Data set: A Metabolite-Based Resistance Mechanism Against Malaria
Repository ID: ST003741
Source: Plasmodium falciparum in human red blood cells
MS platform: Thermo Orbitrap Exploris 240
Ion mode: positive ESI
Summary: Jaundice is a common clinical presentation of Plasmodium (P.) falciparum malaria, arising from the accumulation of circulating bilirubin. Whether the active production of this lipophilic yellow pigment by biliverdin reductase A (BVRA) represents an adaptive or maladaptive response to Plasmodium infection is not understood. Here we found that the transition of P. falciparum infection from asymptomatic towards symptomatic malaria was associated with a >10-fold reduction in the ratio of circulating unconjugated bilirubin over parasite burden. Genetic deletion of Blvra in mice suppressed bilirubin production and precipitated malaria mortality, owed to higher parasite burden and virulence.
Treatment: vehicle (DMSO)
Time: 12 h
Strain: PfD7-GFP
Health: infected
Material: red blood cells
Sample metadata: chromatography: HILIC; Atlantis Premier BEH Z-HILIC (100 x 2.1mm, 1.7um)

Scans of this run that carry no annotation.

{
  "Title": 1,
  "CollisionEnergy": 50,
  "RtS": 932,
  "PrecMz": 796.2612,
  "msms": {"553.306": 100, "583.649": 74}
}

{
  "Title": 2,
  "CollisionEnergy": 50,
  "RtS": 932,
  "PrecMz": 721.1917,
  "msms": {"406.411": 44, "421.362": 49, "455.969": 44, "458.761": 43, "469.232": 49, "478.687": 47, "494.216": 53, "514.425": 55, "514.804": 51, "523.556": 47, "540.540": 57, "579.380": 48, "614.177": 43, "645.417": 41, "682.054": 51, "693.712": 50, "717.816": 100, "718.781": 50}
}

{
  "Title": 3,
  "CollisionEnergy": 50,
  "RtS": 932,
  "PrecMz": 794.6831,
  "msms": {"84.081": 79, "93.972": 60, "110.071": 100, "120.081": 57, "167.051": 56, "292.122": 50, "482.511": 47, "483.709": 50, "500.117": 59}
}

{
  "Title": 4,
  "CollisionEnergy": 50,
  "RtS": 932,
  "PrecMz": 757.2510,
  "msms": {"466.276": 40, "553.315": 70, "617.277": 34, "637.322": 50, "654.362": 100, "693.395": 33, "705.360": 34, "750.433": 43}
}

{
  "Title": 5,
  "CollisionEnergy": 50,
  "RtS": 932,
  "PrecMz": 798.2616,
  "msms": {"400.816": 93, "684.544": 100}
}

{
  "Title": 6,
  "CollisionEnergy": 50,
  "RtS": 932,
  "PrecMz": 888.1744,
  "msms": {"110.071": 100, "129.103": 56, "174.159": 32, "301.368": 32}
}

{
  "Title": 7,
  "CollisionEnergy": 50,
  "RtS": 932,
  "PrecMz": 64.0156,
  "msms": {"42.328": 91, "43.942": 97, "44.842": 98, "50.190": 100, "56.505": 89}
}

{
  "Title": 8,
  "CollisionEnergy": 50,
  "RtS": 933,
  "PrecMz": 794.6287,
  "msms": {"84.081": 63, "96.479": 38, "110.071": 100, "112.520": 47, "120.081": 62, "205.293": 44}
}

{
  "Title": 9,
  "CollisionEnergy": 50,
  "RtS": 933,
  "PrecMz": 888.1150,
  "msms": {"497.770": 100}
}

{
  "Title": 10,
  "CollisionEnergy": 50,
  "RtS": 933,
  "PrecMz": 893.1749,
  "msms": {"637.332": 58, "654.359": 75, "767.446": 100, "819.857": 51}
}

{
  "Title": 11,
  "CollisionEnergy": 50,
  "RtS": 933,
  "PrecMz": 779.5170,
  "msms": {"416.792": 100, "445.091": 71, "451.901": 81, "486.979": 73, "506.251": 74, "545.240": 66, "601.344": 68, "665.860": 74, "738.767": 91, "755.486": 72}
}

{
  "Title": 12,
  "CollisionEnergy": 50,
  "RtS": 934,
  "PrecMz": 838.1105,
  "msms": {"94.051": 65, "110.071": 100, "294.893": 44, "296.890": 49}
}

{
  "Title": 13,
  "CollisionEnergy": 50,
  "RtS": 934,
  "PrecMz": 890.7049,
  "msms": {"441.194": 24, "445.209": 25, "467.189": 34, "484.286": 21, "497.215": 23, "524.248": 30, "538.227": 25, "546.259": 21, "553.305": 58, "554.288": 23, "637.336": 32, "654.357": 100, "655.356": 47, "656.369": 24, "749.439": 24, "767.442": 100, "768.442": 51, "772.423": 37, "772.932": 28, "795.414": 24, "866.502": 35, "867.505": 26}
}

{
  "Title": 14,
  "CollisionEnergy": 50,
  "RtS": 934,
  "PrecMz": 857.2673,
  "msms": {"913.900": 100, "1009.633": 74, "1141.618": 96, "3874.553": 84}
}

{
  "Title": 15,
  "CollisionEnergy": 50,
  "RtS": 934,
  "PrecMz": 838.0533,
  "msms": {"404.004": 72, "422.701": 69, "425.090": 76, "425.762": 72, "430.539": 75, "498.849": 79, "568.843": 73, "574.566": 71, "608.511": 89, "617.025": 68, "750.149": 82, "769.994": 93, "770.181": 68, "778.959": 74, "782.607": 100, "823.607": 71, "824.748": 73, "830.421": 76, "831.808": 69}
}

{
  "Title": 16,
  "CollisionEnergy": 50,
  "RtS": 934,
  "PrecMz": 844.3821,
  "msms": {"417.219": 88, "595.360": 100, "637.321": 72, "646.062": 69, "654.368": 76, "758.368": 71, "767.457": 94, "768.432": 97}
}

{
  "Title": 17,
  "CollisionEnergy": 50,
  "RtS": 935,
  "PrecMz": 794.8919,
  "msms": {"84.081": 100, "96.085": 57, "99.089": 68, "110.072": 83, "417.326": 64}
}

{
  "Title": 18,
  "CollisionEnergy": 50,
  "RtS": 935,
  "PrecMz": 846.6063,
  "msms": {"553.291": 100}
}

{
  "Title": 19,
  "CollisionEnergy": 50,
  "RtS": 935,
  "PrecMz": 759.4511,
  "msms": {"441.598": 78, "452.512": 68, "457.788": 98, "468.593": 97, "501.214": 95, "540.111": 83, "565.055": 79, "616.619": 77, "618.088": 83, "618.201": 76, "655.364": 100, "672.768": 73, "703.025": 98, "712.160": 80}
}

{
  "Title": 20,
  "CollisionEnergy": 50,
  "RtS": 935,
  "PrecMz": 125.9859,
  "msms": {"42.248": 37, "43.833": 37, "84.960": 42, "108.045": 100, "120.641": 34, "123.380": 37}
}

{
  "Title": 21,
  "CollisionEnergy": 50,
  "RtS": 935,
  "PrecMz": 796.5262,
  "msms": {"400.162": 26, "524.249": 33, "553.312": 46, "600.288": 30, "654.355": 52, "749.449": 34, "767.442": 100}
}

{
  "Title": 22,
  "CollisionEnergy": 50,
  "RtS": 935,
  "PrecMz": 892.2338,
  "msms": {"581.527": 67, "646.973": 64, "654.353": 100, "752.927": 78, "767.453": 88}
}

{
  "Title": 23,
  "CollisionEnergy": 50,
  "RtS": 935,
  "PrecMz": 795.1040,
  "msms": {"110.071": 100, "134.028": 94, "230.860": 99, "283.981": 93, "292.249": 91}
}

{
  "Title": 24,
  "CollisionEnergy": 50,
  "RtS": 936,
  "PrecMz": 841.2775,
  "msms": {"400.161": 20, "466.279": 23, "467.191": 34, "497.215": 19, "524.248": 24, "538.229": 29, "553.311": 43, "607.346": 22, "621.342": 19, "637.333": 35, "654.357": 100, "655.358": 34, "656.365": 24, "749.446": 32, "767.438": 85, "768.444": 44, "772.426": 38, "772.922": 20, "795.422": 20, "807.423": 21, "820.479": 32, "839.442": 23}
}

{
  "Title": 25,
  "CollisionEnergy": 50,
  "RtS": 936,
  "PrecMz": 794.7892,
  "msms": {"84.080": 40, "86.096": 44, "106.070": 30, "110.071": 100, "129.102": 31}
}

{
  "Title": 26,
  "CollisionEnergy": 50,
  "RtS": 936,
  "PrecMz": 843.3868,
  "msms": {"400.169": 52, "472.271": 43, "654.365": 100, "655.363": 64, "712.180": 47, "767.445": 68}
}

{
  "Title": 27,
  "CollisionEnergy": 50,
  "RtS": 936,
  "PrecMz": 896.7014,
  "msms": {"888.331": 100}
}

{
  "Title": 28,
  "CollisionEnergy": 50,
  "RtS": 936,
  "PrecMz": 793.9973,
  "msms": {"93.958": 50, "110.071": 100, "188.906": 50, "473.468": 48, "779.651": 48}
}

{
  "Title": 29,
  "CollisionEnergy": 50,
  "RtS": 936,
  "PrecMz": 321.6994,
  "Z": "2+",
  "msms": {"70.029": 38, "70.065": 85, "80.195": 35, "84.081": 100, "84.993": 28, "97.882": 34, "127.050": 96, "129.102": 82, "166.374": 27, "226.154": 33, "228.429": 56, "344.272": 29, "547.001": 35}
}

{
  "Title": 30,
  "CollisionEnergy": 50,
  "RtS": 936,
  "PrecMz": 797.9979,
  "msms": {"563.006": 100}
}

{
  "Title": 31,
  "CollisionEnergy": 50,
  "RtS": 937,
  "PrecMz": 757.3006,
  "msms": {"466.274": 33, "467.189": 43, "536.294": 28, "553.314": 51, "554.298": 23, "566.780": 25, "654.358": 100, "655.351": 35, "693.896": 30, "751.709": 34, "755.126": 34}
}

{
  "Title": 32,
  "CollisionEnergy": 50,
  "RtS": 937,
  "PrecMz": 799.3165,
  "msms": {"417.980": 62, "467.193": 71, "519.276": 60, "654.360": 90, "661.354": 61, "767.452": 100}
}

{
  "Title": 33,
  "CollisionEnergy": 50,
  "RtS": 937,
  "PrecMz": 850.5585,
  "msms": {"407.164": 100, "804.426": 84}
}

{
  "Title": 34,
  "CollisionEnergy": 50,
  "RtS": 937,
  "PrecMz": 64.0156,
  "msms": {"46.174": 100}
}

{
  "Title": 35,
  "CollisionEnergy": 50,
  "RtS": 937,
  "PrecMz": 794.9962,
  "msms": {"110.071": 100, "122.349": 45, "129.630": 49, "454.815": 52}
}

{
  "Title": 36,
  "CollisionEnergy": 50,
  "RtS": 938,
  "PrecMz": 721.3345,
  "msms": {"654.359": 100}
}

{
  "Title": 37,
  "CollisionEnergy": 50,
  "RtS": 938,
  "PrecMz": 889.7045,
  "msms": {"408.143": 100}
}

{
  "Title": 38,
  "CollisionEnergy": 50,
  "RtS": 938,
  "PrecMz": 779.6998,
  "msms": {"2736.875": 72, "4020.806": 100}
}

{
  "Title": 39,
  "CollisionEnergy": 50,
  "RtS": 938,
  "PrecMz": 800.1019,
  "msms": {"727.035": 100}
}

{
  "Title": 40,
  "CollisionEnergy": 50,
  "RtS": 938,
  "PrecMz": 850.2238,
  "msms": {"494.811": 100, "580.025": 95}
}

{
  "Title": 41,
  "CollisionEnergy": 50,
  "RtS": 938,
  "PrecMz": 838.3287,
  "msms": {"110.071": 100, "120.081": 80, "136.076": 61, "254.931": 44, "499.507": 47, "822.025": 41}
}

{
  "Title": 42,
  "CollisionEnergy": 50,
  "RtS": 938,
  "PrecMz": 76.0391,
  "msms": {"50.794": 49, "60.540": 47, "76.039": 100}
}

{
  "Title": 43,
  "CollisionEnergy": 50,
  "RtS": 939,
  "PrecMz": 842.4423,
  "msms": {"654.359": 100, "756.704": 59, "767.435": 81}
}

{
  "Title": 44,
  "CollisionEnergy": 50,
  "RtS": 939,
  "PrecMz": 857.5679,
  "msms": {"725.933": 72, "817.335": 100}
}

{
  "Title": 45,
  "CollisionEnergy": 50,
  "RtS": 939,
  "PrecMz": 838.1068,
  "msms": {"95.862": 43, "110.071": 100, "161.897": 36, "316.693": 45, "404.492": 34, "454.158": 37, "543.098": 40}
}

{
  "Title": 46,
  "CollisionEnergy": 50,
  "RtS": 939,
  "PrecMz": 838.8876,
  "msms": {"110.071": 100, "120.081": 37, "129.102": 32, "132.213": 15, "151.659": 13, "182.301": 13, "228.419": 16}
}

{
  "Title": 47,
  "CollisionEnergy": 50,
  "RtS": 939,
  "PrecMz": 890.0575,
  "msms": {"400.165": 18, "428.251": 22, "467.188": 37, "497.211": 20, "524.249": 20, "538.225": 39, "553.314": 44, "554.278": 18, "621.352": 19, "637.328": 32, "654.360": 100, "655.361": 27, "656.357": 19, "671.630": 20, "696.385": 21, "755.403": 26, "767.446": 96, "772.425": 28, "813.421": 31, "820.490": 39, "866.517": 23}
}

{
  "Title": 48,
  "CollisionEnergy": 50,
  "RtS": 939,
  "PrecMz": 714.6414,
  "msms": {"463.703": 97, "480.695": 100}
}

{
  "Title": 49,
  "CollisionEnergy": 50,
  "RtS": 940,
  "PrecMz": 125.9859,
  "msms": {"66.880": 40, "84.960": 100, "108.045": 89}
}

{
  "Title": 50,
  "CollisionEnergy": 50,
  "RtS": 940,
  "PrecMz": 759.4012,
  "msms": {"654.360": 100, "743.913": 60}
}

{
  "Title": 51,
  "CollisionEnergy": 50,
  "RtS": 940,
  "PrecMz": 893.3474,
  "msms": {"400.167": 47, "574.805": 39, "654.358": 100, "664.027": 37, "767.436": 70, "885.123": 42}
}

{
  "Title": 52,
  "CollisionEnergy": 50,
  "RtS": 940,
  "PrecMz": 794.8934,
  "msms": {"84.081": 82, "110.071": 100, "222.101": 61, "344.081": 60, "372.902": 54}
}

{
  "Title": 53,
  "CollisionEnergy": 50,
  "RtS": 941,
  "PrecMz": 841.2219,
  "msms": {"417.214": 20, "466.276": 24, "467.190": 34, "524.248": 25, "538.224": 26, "553.313": 43, "554.284": 28, "637.321": 27, "654.356": 100, "655.359": 29, "656.364": 22, "693.385": 29, "693.888": 19, "749.451": 28, "767.444": 72, "768.444": 43, "772.428": 30, "772.923": 18, "773.431": 22, "813.423": 20, "820.487": 34, "829.443": 22}
}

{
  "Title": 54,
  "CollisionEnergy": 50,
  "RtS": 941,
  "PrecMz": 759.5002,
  "msms": {"759.196": 73, "2897.646": 81, "3886.209": 100, "4388.309": 79}
}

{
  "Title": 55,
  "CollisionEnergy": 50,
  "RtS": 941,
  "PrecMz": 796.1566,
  "msms": {"401.651": 77, "410.697": 80, "411.363": 88, "418.770": 100, "426.567": 71, "427.101": 86, "439.214": 69, "498.213": 86, "499.613": 77, "522.464": 69, "529.354": 81, "535.303": 82, "577.375": 76, "601.296": 93, "618.826": 83, "745.085": 87, "780.292": 90}
}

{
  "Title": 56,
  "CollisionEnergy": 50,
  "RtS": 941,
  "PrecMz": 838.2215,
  "msms": {"110.071": 100, "379.392": 46, "563.959": 47, "739.999": 42}
}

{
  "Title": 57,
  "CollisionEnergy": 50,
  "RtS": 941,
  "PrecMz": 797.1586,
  "msms": {"453.213": 21, "466.282": 19, "467.189": 35, "524.246": 28, "538.224": 26, "553.313": 38, "554.298": 22, "564.281": 19, "637.330": 43, "654.357": 97, "655.360": 24, "693.384": 31, "726.395": 17, "749.442": 23, "767.439": 100, "768.438": 36, "769.436": 25, "772.419": 33, "773.426": 21, "787.441": 18, "791.415": 21, "792.424": 21}
}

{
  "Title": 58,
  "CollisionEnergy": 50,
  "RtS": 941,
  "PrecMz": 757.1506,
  "msms": {"435.225": 40, "484.288": 47, "553.313": 47, "654.361": 82, "752.217": 56, "757.154": 100}
}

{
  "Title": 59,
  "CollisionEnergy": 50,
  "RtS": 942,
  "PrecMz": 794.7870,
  "msms": {"84.081": 100, "86.096": 65, "91.963": 68, "110.071": 95, "176.103": 78, "432.694": 71, "628.017": 95}
}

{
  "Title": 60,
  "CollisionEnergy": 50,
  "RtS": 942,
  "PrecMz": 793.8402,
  "msms": {"84.081": 100, "110.071": 77, "174.691": 52, "472.872": 48}
}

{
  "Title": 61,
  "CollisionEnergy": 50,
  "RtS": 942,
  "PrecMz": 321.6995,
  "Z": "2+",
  "msms": {"70.065": 87, "74.267": 59, "84.081": 88, "90.529": 65, "97.176": 65, "103.001": 66, "127.050": 100, "127.079": 59, "129.103": 78, "226.155": 78, "228.434": 90, "289.183": 65}
}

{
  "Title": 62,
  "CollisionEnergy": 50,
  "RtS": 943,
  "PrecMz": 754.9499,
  "msms": {"93.944": 73, "101.867": 66, "221.257": 93, "379.952": 100, "529.676": 74, "568.288": 82}
}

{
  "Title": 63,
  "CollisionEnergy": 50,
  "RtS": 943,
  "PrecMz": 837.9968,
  "msms": {"110.071": 100, "120.081": 29, "365.722": 23, "661.315": 23}
}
